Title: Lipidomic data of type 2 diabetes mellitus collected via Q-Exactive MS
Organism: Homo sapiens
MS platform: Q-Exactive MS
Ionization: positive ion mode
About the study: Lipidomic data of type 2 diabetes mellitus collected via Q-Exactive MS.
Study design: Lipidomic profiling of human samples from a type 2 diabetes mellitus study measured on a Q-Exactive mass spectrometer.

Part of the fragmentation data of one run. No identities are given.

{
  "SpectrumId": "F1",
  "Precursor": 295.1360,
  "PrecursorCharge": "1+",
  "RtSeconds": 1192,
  "ions": [[277.216,2],[238.085,2],[237.839,1],[237.083,73],[237.058,1],[196.041,1],[195.036,100],[152.989,2],[134.979,3],[116.968,79],[108.927,2],[95.086,1],[90.977,5],[71.086,2],[59.061,9]]
}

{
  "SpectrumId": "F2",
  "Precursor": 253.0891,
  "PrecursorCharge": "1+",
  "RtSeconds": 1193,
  "ions": [[211.031,10],[195.036,36],[193.021,3],[193.003,3],[168.984,79],[150.974,5],[150.956,3],[132.963,21],[126.937,14],[116.968,38],[108.927,100],[98.985,2],[90.917,3],[59.061,77]]
}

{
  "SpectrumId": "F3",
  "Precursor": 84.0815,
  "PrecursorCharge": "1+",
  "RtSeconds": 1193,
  "ions": [[84.081,32],[77.010,5],[64.000,5],[55.055,100],[53.003,13]]
}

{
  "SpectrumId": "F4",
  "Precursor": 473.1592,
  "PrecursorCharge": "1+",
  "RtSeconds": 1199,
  "ions": [[413.265,2],[238.086,4],[237.083,81],[196.040,2],[195.036,100],[152.989,3],[134.979,8],[117.972,1],[116.968,86]]
}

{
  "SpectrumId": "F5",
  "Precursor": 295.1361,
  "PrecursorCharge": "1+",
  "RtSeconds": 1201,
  "ions": [[277.216,4],[237.083,64],[237.058,1],[196.040,2],[195.036,100],[152.990,1],[135.081,2],[134.979,6],[116.968,77],[109.102,1],[95.086,2],[93.070,1],[92.023,2],[90.977,4],[79.054,1],[59.061,7]]
}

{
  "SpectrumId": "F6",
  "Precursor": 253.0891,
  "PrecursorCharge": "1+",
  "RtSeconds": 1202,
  "ions": [[211.031,12],[195.036,33],[193.021,2],[193.003,3],[168.984,86],[150.973,6],[150.956,3],[134.979,2],[132.963,22],[126.937,18],[116.968,38],[108.927,100],[98.985,3],[90.916,3],[59.061,73]]
}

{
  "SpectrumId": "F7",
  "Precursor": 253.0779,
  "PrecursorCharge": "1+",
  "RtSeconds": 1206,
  "ions": [[211.031,12],[195.036,29],[193.003,3],[168.984,81],[150.974,5],[150.956,4],[134.979,1],[132.963,23],[126.937,15],[116.968,35],[108.927,100],[98.985,2],[90.917,3],[59.061,66]]
}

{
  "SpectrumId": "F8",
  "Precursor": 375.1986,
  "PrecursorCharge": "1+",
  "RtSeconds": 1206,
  "ions": [[306.988,9],[239.000,25],[237.083,7],[195.036,9],[139.123,100],[116.968,10],[92.024,4],[92.019,3]]
}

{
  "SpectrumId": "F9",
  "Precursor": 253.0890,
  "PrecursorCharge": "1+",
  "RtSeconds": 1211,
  "ions": [[211.031,9],[195.036,28],[193.021,2],[193.003,3],[168.984,89],[150.973,5],[150.956,4],[134.979,1],[132.963,23],[126.937,16],[116.968,36],[108.927,100],[98.985,2],[90.917,3],[59.061,63]]
}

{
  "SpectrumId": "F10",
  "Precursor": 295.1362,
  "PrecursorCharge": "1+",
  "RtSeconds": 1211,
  "ions": [[277.216,2],[238.086,2],[237.083,82],[221.117,1],[196.039,1],[195.036,100],[174.212,1],[152.989,4],[134.978,4],[116.968,77],[109.102,2],[92.023,2],[90.977,5],[79.055,1],[71.086,1],[59.061,8]]
}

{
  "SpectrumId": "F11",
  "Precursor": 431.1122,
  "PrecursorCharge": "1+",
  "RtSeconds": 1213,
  "ions": [[238.086,1],[237.083,61],[196.040,2],[195.036,100],[152.989,2],[134.979,5],[116.968,80],[92.022,3]]
}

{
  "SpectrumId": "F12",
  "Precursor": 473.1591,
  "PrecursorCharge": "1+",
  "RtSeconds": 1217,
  "ions": [[238.087,4],[237.083,81],[196.040,2],[195.036,100],[152.989,3],[134.979,5],[118.984,1],[116.968,85]]
}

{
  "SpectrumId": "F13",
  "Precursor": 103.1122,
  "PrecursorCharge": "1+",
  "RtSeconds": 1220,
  "ions": [[92.022,7],[78.084,2],[74.097,38],[72.082,3],[67.990,4],[61.029,100],[60.082,6],[60.053,20],[60.045,30],[59.050,18],[58.066,12],[57.071,3],[53.003,22]]
}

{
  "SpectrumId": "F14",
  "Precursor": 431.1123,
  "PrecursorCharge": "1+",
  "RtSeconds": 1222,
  "ions": [[238.086,2],[237.083,69],[196.039,2],[195.036,100],[152.989,3],[134.979,6],[116.968,72]]
}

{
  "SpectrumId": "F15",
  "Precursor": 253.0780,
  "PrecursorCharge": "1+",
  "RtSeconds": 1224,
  "ions": [[211.031,12],[195.036,27],[193.020,2],[193.003,3],[168.984,78],[150.973,5],[150.956,2],[132.963,20],[126.937,18],[116.968,31],[108.927,100],[90.916,3],[59.061,53]]
}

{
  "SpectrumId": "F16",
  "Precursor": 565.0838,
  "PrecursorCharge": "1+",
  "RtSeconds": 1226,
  "ions": [[372.058,3],[371.054,67],[353.044,3],[329.007,9],[310.997,6],[295.003,2],[284.945,1],[268.950,6],[196.040,2],[195.036,100],[192.898,2],[184.856,3],[161.031,2],[159.015,3],[152.989,1],[134.978,2],[118.984,3],[116.968,52]]
}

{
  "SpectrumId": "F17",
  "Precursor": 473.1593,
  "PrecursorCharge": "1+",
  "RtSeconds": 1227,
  "ions": [[413.265,1],[238.087,3],[237.083,79],[196.039,3],[195.036,100],[152.989,3],[134.978,6],[116.968,89]]
}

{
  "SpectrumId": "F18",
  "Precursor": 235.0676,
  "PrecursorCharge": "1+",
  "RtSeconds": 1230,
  "ions": [[235.067,10],[195.036,13],[193.021,100],[175.010,5],[156.999,49],[132.963,41],[130.984,8],[128.968,10],[116.968,25],[114.953,25],[108.927,14],[92.022,3],[81.071,3]]
}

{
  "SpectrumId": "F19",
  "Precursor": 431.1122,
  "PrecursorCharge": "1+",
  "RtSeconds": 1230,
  "ions": [[238.086,2],[237.083,68],[196.039,2],[195.036,100],[152.989,3],[134.979,6],[116.968,74]]
}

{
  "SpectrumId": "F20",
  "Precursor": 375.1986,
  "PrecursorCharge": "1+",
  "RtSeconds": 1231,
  "ions": [[306.987,7],[294.273,2],[239.000,28],[237.084,6],[207.179,2],[195.036,10],[139.123,100],[116.968,7],[83.107,1],[78.059,1],[73.029,2],[71.086,2]]
}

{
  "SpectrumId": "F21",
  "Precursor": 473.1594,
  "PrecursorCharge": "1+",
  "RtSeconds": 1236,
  "ions": [[238.086,3],[237.083,76],[196.039,2],[195.036,100],[152.989,4],[134.979,7],[116.968,92]]
}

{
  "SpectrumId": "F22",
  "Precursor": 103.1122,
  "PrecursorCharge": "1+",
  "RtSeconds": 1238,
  "ions": [[92.021,10],[74.097,46],[66.882,3],[61.029,100],[60.082,5],[60.053,9],[60.045,30],[59.050,15],[58.066,8],[53.003,22]]
}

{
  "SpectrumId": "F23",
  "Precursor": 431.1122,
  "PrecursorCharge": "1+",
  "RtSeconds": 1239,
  "ions": [[238.086,3],[237.083,79],[196.039,2],[195.036,100],[152.989,2],[134.979,5],[116.968,78]]
}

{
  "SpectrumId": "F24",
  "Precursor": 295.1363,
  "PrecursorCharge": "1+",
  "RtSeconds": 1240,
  "ions": [[277.217,2],[238.087,1],[237.083,61],[196.040,2],[195.036,100],[152.989,1],[151.112,1],[134.979,3],[117.972,1],[116.968,66],[92.020,3],[90.977,4],[81.071,1],[59.061,8]]
}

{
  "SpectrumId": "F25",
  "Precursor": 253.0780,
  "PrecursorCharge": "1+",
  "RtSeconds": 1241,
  "ions": [[211.031,12],[195.036,26],[193.021,2],[193.003,3],[168.984,82],[150.973,6],[150.956,3],[132.963,23],[126.937,19],[116.968,29],[108.927,100],[98.985,2],[90.916,3],[59.061,54]]
}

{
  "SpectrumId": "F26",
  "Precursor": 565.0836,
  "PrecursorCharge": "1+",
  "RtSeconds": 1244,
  "ions": [[372.058,4],[371.054,80],[353.045,3],[329.007,10],[310.997,7],[295.002,1],[268.950,7],[252.956,1],[196.039,2],[195.036,100],[192.897,2],[184.856,3],[178.034,1],[161.030,2],[159.015,3],[152.989,2],[134.979,2],[118.984,4],[116.968,57]]
}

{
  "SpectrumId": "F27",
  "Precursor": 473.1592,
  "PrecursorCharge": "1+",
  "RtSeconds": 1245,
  "ions": [[413.264,2],[238.086,3],[237.083,82],[196.039,2],[195.036,100],[152.989,4],[134.978,6],[117.971,1],[116.968,86]]
}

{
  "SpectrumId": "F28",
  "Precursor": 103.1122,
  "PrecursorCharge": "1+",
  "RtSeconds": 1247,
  "ions": [[96.077,5],[92.023,10],[92.018,6],[74.097,40],[61.029,100],[60.082,10],[60.053,10],[60.045,34],[59.050,9],[58.066,12],[53.003,32]]
}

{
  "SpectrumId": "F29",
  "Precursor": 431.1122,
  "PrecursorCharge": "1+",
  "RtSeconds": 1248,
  "ions": [[238.086,3],[237.083,68],[196.040,2],[195.036,100],[152.989,3],[134.979,5],[116.968,71]]
}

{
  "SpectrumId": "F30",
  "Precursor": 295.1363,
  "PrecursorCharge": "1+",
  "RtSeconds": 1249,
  "ions": [[277.216,3],[238.085,1],[237.107,2],[237.083,78],[196.040,2],[195.036,100],[158.964,1],[152.989,4],[134.979,6],[116.968,80],[95.086,1],[93.071,1],[92.022,3],[90.977,6],[81.071,1],[59.061,6]]
}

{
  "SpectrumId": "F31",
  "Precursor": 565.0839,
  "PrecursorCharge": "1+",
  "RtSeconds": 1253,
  "ions": [[372.056,4],[371.054,77],[353.044,2],[329.007,10],[310.996,7],[295.003,1],[268.950,7],[196.039,2],[195.036,100],[192.897,2],[184.856,4],[178.033,1],[161.030,2],[159.015,2],[134.978,3],[118.984,3],[116.968,58]]
}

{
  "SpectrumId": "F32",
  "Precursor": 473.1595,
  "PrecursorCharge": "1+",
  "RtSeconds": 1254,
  "ions": [[413.265,1],[238.086,2],[237.083,72],[196.040,3],[195.036,100],[152.989,3],[134.979,6],[117.972,1],[116.968,83]]
}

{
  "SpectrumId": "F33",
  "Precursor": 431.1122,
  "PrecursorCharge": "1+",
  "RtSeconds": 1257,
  "ions": [[238.087,2],[237.083,80],[195.036,100],[152.989,3],[134.979,5],[116.968,85]]
}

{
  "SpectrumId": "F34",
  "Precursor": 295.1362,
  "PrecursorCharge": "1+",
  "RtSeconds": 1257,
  "ions": [[277.216,2],[238.087,1],[237.107,2],[237.083,71],[215.847,1],[196.039,2],[195.036,100],[158.964,2],[152.989,1],[134.979,4],[116.968,75],[105.070,1],[95.086,1],[90.977,5],[81.071,1],[59.061,4]]
}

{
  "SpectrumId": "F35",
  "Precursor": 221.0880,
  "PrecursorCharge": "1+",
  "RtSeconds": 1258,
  "ions": [[221.091,68],[179.042,6],[161.031,34],[136.995,4],[128.062,4],[118.984,100],[116.968,7],[104.968,12],[102.953,4],[93.953,3],[92.026,6],[92.019,19],[90.977,3],[90.953,5],[56.050,3]]
}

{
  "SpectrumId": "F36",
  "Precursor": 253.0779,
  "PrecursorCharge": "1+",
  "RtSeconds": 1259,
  "ions": [[253.078,2],[211.031,11],[195.036,24],[193.020,1],[193.003,3],[168.984,85],[150.973,5],[150.956,2],[132.963,24],[126.937,18],[116.968,26],[114.952,1],[108.927,100],[98.985,2],[92.020,1],[90.916,4],[59.061,46]]
}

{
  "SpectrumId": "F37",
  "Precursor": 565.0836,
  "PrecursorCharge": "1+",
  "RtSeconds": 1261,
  "ions": [[372.059,3],[371.054,71],[353.043,3],[329.007,9],[310.997,6],[295.002,1],[268.950,7],[252.955,1],[196.040,2],[195.036,100],[192.898,3],[184.856,4],[161.031,2],[159.015,3],[152.989,2],[134.979,3],[118.984,5],[116.968,60]]
}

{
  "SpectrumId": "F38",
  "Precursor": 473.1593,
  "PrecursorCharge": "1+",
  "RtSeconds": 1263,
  "ions": [[413.265,2],[238.086,4],[237.083,79],[196.040,2],[195.036,100],[152.989,4],[134.979,6],[117.972,1],[116.968,99]]
}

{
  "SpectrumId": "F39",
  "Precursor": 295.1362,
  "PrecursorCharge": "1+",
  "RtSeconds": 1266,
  "ions": [[277.216,4],[238.086,2],[237.083,74],[195.036,100],[158.964,1],[152.990,1],[134.979,4],[116.968,73],[92.020,3],[90.977,5],[59.061,8]]
}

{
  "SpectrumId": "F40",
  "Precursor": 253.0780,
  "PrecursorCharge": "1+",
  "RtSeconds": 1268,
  "ions": [[211.031,11],[195.036,26],[193.021,2],[193.003,3],[168.984,85],[150.973,4],[150.956,3],[132.963,23],[126.937,15],[116.968,29],[108.927,100],[98.985,2],[90.916,2],[59.061,52]]
}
